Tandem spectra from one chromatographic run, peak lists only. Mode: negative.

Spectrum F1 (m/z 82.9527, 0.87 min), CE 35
- 66.9579 : 5
- 82.9528 : 100

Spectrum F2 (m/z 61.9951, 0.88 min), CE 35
- 61.9871 : 100
- 61.9951 : 25

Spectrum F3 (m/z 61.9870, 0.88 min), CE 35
- 61.9871 : 100
- 61.9951 : 25

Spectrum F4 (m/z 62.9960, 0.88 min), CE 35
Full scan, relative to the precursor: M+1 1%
- 60.9918 : 1
- 62.9961 : 100

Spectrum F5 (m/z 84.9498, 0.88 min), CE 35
- 68.9550 : 5
- 84.9499 : 100

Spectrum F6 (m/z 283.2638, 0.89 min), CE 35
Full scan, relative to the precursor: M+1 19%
- 283.2639 : 100

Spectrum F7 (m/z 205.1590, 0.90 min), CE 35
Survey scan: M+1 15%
- 56.9945 : 9
- 59.9840 : 2
- 72.9684 : 1
- 82.9528 : 1
- 166.0534 : 4
- 189.1275 : 1
- 205.1591 : 100

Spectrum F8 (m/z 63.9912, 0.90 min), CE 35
- 60.9918 : 1
- 63.9913 : 100

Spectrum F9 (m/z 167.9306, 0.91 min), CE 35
- 61.9871 : 76
- 81.9519 : 13
- 81.9603 : 3
- 82.9529 : 100
- 167.9309 : 3

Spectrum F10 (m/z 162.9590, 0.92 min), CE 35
- 56.9945 : 100
- 61.9871 : 3
- 82.0398 : 4
- 121.0508 : 15
- 122.9663 : 43
- 136.0505 : 2
- 140.9771 : 28
- 162.9592 : 11

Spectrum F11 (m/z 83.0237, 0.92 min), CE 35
- 66.9580 : 100
- 83.0238 : 48

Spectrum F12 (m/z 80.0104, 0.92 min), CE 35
- 54.7377 : 63
- 55.6715 : 65
- 56.9992 : 53
- 61.3593 : 61
- 61.4921 : 61
- 61.9693 : 100
- 66.1195 : 61
- 69.1375 : 68
- 72.4052 : 60

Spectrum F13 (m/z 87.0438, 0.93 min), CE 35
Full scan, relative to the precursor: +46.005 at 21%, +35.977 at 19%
- 83.0169 : 3
- 87.0438 : 100

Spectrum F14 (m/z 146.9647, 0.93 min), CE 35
- 61.9872 : 100
- 105.0446 : 2
- 119.0238 : 3

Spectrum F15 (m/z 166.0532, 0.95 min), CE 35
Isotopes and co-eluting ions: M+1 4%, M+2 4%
- 79.9561 : 48
- 80.9639 : 4
- 166.0534 : 100

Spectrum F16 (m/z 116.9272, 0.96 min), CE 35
- 73.0282 : 1
- 90.0084 : 1
- 99.9245 : 20
- 116.9273 : 100

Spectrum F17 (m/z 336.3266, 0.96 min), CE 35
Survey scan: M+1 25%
- 58.0286 : 3
- 71.9975 : 2
- 79.0165 : 2
- 84.9499 : 5
- 210.0783 : 2
- 219.1761 : 6
- 272.3170 : 2
- 336.3271 : 100

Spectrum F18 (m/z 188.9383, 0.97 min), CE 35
- 56.9946 : 88
- 59.9841 : 17
- 82.9529 : 98
- 106.0398 : 3
- 147.0667 : 3
- 162.9593 : 3
- 188.9386 : 100

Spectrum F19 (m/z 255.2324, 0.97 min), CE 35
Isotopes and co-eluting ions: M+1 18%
- 255.2326 : 100

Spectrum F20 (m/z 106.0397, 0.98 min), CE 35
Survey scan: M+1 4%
- 59.9952 : 14
- 64.0180 : 11
- 65.0132 : 15
- 106.0398 : 100

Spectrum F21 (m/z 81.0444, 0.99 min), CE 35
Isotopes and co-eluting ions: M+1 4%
- 64.0180 : 6
- 65.0133 : 19
- 81.0445 : 100

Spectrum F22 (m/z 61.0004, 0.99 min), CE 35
- 60.9918 : 100

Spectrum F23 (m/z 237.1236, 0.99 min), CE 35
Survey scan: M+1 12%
- 96.0779 : 1
- 137.1304 : 1
- 150.1275 : 1
- 152.1254 : 1
- 193.1338 : 7
- 195.8201 : 1
- 213.8368 : 1
- 219.0971 : 1
- 219.1093 : 1
- 237.1239 : 100

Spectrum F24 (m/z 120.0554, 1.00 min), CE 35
- 51.9851 : 2
- 54.9494 : 3
- 61.9871 : 3
- 65.0132 : 3
- 120.0555 : 100

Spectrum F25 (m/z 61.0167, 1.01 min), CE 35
- 60.9918 : 100

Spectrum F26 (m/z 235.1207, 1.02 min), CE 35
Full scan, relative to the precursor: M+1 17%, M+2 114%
- 148.0522 : 1
- 177.0912 : 33
- 190.0992 : 2
- 203.0707 : 1
- 207.1382 : 3
- 216.1023 : 2
- 217.0868 : 3
- 217.1101 : 4
- 218.0943 : 13
- 220.0973 : 6
- 220.1463 : 2
- 235.1209 : 100

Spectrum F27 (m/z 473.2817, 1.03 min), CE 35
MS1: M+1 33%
- 65.0673 : 1
- 126.0577 : 1
- 128.9870 : 1
- 188.9386 : 1
- 204.0186 : 1
- 205.1589 : 6
- 227.2062 : 1
- 294.7669 : 1
- 384.8967 : 1
- 416.8408 : 1
- 443.2361 : 1
- 457.2505 : 4
- 469.1929 : 1
- 473.2821 : 100

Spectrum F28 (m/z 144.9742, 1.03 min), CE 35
- 56.9944 : 14
- 99.0801 : 12
- 100.9248 : 16
- 118.0399 : 100

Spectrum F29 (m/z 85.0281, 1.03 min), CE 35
- 68.9550 : 100
- 85.0282 : 16

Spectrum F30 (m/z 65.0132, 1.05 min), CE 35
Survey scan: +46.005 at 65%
- 64.0054 : 3
- 64.9690 : 1
- 65.0132 : 100

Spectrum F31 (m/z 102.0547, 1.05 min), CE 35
- 61.9871 : 49
- 67.8985 : 5
- 73.0282 : 85
- 102.0547 : 100

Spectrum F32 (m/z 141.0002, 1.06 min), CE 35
- 50.0465 : 6
- 60.9244 : 7
- 63.9612 : 46
- 74.9925 : 100
- 103.0938 : 7
- 114.0081 : 7
- 131.8909 : 8
- 139.0842 : 7
- 141.0003 : 36

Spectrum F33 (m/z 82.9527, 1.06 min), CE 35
- 66.9580 : 5
- 82.9528 : 100

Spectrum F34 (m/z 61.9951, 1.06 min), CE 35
- 61.9871 : 100
- 61.9950 : 15

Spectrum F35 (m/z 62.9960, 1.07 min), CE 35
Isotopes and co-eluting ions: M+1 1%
- 62.9961 : 100

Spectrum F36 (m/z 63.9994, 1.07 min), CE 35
- 62.9959 : 1
- 63.9612 : 2
- 63.9914 : 100
- 63.9994 : 29

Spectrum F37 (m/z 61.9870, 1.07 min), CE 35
- 61.9871 : 100
- 61.9951 : 29

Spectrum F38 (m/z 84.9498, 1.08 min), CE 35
- 68.9550 : 5
- 84.9498 : 100

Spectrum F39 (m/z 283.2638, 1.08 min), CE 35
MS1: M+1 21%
- 283.2640 : 100

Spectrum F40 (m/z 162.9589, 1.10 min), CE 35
- 56.9945 : 100
- 61.9871 : 3
- 121.0508 : 7
- 122.9663 : 38
- 136.0504 : 2
- 140.9770 : 28
- 162.9591 : 10

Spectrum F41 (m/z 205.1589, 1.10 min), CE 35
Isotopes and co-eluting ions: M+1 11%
- 56.9945 : 8
- 59.9840 : 2
- 72.9684 : 1
- 82.9529 : 1
- 166.0534 : 4
- 189.1276 : 1
- 205.1591 : 100

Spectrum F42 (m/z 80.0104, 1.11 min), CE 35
- 53.0835 : 100
- 60.0154 : 88
- 65.9210 : 91

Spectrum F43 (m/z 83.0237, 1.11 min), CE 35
- 66.9580 : 100
- 83.0238 : 62

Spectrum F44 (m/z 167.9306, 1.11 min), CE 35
- 61.9871 : 75
- 81.9519 : 15
- 82.9529 : 100
- 167.9307 : 3

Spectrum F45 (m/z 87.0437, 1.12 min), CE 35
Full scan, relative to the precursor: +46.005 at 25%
- 59.9407 : 3
- 62.9878 : 3
- 81.9460 : 3
- 87.0439 : 100

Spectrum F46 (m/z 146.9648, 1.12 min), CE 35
- 61.9871 : 100
- 65.0134 : 2
- 91.0288 : 3
- 105.0445 : 3
- 119.0241 : 5

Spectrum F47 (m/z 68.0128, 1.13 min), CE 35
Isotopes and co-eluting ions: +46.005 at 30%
- 50.0024 : 40
- 53.2397 : 2
- 54.0619 : 2
- 57.8903 : 2
- 59.5149 : 2
- 65.9972 : 5
- 68.0129 : 100

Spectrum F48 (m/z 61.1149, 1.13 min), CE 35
- 60.9918 : 100

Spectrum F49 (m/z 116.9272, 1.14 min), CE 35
- 73.0282 : 1
- 99.9245 : 18
- 116.9273 : 100

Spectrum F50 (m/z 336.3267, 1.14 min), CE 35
- 58.0285 : 4
- 68.9654 : 2
- 84.9498 : 7
- 189.9423 : 2
- 203.8545 : 2
- 220.2599 : 4
- 226.1018 : 2
- 250.1322 : 2
- 336.3271 : 100

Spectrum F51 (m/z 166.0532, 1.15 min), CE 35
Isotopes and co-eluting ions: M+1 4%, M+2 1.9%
- 79.9561 : 45
- 80.9639 : 4
- 166.0533 : 100

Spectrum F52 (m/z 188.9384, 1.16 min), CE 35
- 56.9945 : 86
- 59.9841 : 12
- 82.9528 : 86
- 114.9637 : 2
- 162.9591 : 3
- 188.9385 : 100

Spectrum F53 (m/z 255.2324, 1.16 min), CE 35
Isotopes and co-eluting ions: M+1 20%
- 255.2327 : 100

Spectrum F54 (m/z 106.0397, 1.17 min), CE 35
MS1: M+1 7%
- 59.9953 : 11
- 64.0180 : 10
- 65.0133 : 13
- 68.9563 : 1
- 103.9872 : 1
- 106.0398 : 100

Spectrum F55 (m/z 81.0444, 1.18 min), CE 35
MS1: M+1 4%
- 64.0180 : 5
- 65.0133 : 18
- 81.0445 : 100

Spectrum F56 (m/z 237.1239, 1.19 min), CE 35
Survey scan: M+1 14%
- 59.9515 : 1
- 66.0085 : 1
- 137.0711 : 1
- 150.1275 : 1
- 159.0132 : 1
- 188.8482 : 1
- 193.1339 : 7
- 208.9087 : 1
- 237.1240 : 100

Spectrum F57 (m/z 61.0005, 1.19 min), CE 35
- 60.9918 : 100

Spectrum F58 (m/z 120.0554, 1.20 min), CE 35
- 61.9871 : 4
- 64.9214 : 3
- 68.9436 : 3
- 79.0287 : 6
- 79.9561 : 5
- 93.0332 : 4
- 120.0555 : 100

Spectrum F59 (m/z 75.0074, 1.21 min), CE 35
- 54.9462 : 3
- 55.2652 : 4
- 56.1103 : 3
- 57.0145 : 3
- 59.9660 : 9
- 63.0331 : 3
- 69.3911 : 3
- 70.8282 : 3
- 72.5819 : 3
- 75.0075 : 100

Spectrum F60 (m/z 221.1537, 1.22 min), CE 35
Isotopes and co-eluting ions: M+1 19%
- 56.9945 : 1
- 59.9840 : 1
- 66.0844 : 1
- 68.8935 : 1
- 69.0078 : 1
- 72.9683 : 1
- 84.0426 : 1
- 127.0754 : 1
- 134.0362 : 1
- 146.9652 : 1
- 151.0755 : 1
- 164.0836 : 1
- 207.1386 : 1
- 221.1541 : 100

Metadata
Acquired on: Q Exactive
Study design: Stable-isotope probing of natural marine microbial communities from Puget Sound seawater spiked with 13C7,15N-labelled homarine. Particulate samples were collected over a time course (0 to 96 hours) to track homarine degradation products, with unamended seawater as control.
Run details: dose: 90 nM; material: marine particulate matter on filter; latitude and longitude as deposited: 48.15 N, 123.01 W; time: 96 hours; setting: Puget Sound seawater, 8 m depth, summer; method: HILIC negative mode DDA; treatment: 13C7,15N-labelled homarine
Title: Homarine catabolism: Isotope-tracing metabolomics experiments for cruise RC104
